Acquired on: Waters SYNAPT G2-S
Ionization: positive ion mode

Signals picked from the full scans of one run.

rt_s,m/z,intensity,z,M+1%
678,677.943,1.4e4,2,70
678,669.953,1.3e4,2,71
678,688.408,1.2e4,2,73
678,667.478,9.8e3,2,77
678,672.431,7.3e3,2,69
679,658.407,1.7e4,2,71
679,655.930,1.6e4,2,69
679,647.941,1.3e4,2,72
679,666.394,1.2e4,2,70
679,645.465,1.1e4,2,67
679,650.418,7.9e3,2,64
679,636.952,3.3e3,2,65
680,636.393,1.5e4,2,68
680,633.916,1.3e4,2,64
680,625.928,1.2e4,2,65
680,644.380,1.1e4,2,66
680,623.452,9.7e3,2,67
680,628.406,6.4e3,2,65
680,614.939,2.9e3,2,77
681,614.381,1.2e4,2,60
681,603.914,1.1e4,2,61
681,611.903,1.1e4,2,73
681,601.438,8.3e3,2,72
681,622.367,8.0e3,2,74
681,606.392,5.7e3,2,67
681,592.925,2.8e3,2,79
682,592.367,8.4e3,2,71
682,589.890,8.1e3,2,61
682,581.902,7.3e3,2,70
682,579.425,6.3e3,2,59
682,155.129,5.8e3,-,-
682,600.355,5.7e3,2,64
682,584.380,4.2e3,2,58
685,570.355,5.1e3,2,62
685,567.877,5.0e3,2,57
685,559.889,4.8e3,2,67
685,578.342,3.9e3,2,55
685,557.412,3.4e3,2,69
685,562.367,2.6e3,2,57
686,551.502,9.1e3,-,-
686,548.341,2.9e3,2,57
690,552.506,3.5e3,-,-
692,818.670,5.4e3,-,-
692,575.502,3.5e3,-,-
692,604.537,2.8e3,-,-
693,815.708,2.8e3,1,57
698,153.113,1.3e4,-,-
701,111.092,5.6e3,-,-
702,603.533,5.6e3,-,-
704,191.129,2.7e3,-,-
710,413.265,5.1e4,1,20
710,429.240,2.9e4,1,23
710,149.023,6.4e3,-,-
711,393.297,1.1e4,1,22
711,409.272,4.5e3,1,24
720,427.282,3.2e3,1,26
722,817.667,1.0e4,-,-
725,180.124,4.6e3,-,-
725,557.094,3.1e3,1,53
726,338.341,1.5e4,1,25
726,536.164,4.6e3,1,53
729,790.474,4.1e3,2,91
729,782.487,4.1e3,2,85
729,780.009,3.6e3,2,77
729,772.020,2.9e3,2,82
730,757.997,7.3e3,2,81
730,747.532,4.4e3,2,84
730,610.183,2.7e3,1,53
731,760.475,9.0e3,2,80
731,768.462,8.1e3,2,79
731,750.008,5.6e3,2,74
731,752.487,3.3e3,2,77
732,738.462,1.4e4,2,82
732,746.449,1.4e4,2,80
732,735.984,1.2e4,2,85
732,727.995,1.0e4,2,74
732,725.519,8.1e3,2,71
732,730.475,5.7e3,2,78
733,716.449,2.3e4,2,76
733,724.436,2.0e4,2,76
733,713.971,1.9e4,2,79
733,705.983,1.5e4,2,75
733,703.505,1.2e4,2,77
734,694.436,2.6e4,2,73
734,686.449,9.7e3,2,78
734,708.462,8.4e3,2,84
734,672.980,3.7e3,2,75
734,694.996,2.8e3,2,82
735,702.423,2.5e4,2,69
735,691.957,2.4e4,2,76
735,683.969,1.7e4,2,73
735,681.493,1.3e4,2,80
736,672.423,2.6e4,2,75
736,669.944,2.6e4,2,68
736,680.409,2.3e4,2,72
736,661.956,1.9e4,2,81
736,659.480,1.4e4,2,79
736,664.435,1.1e4,2,69
736,650.967,3.8e3,2,81
737,661.432,2.8e3,-,-
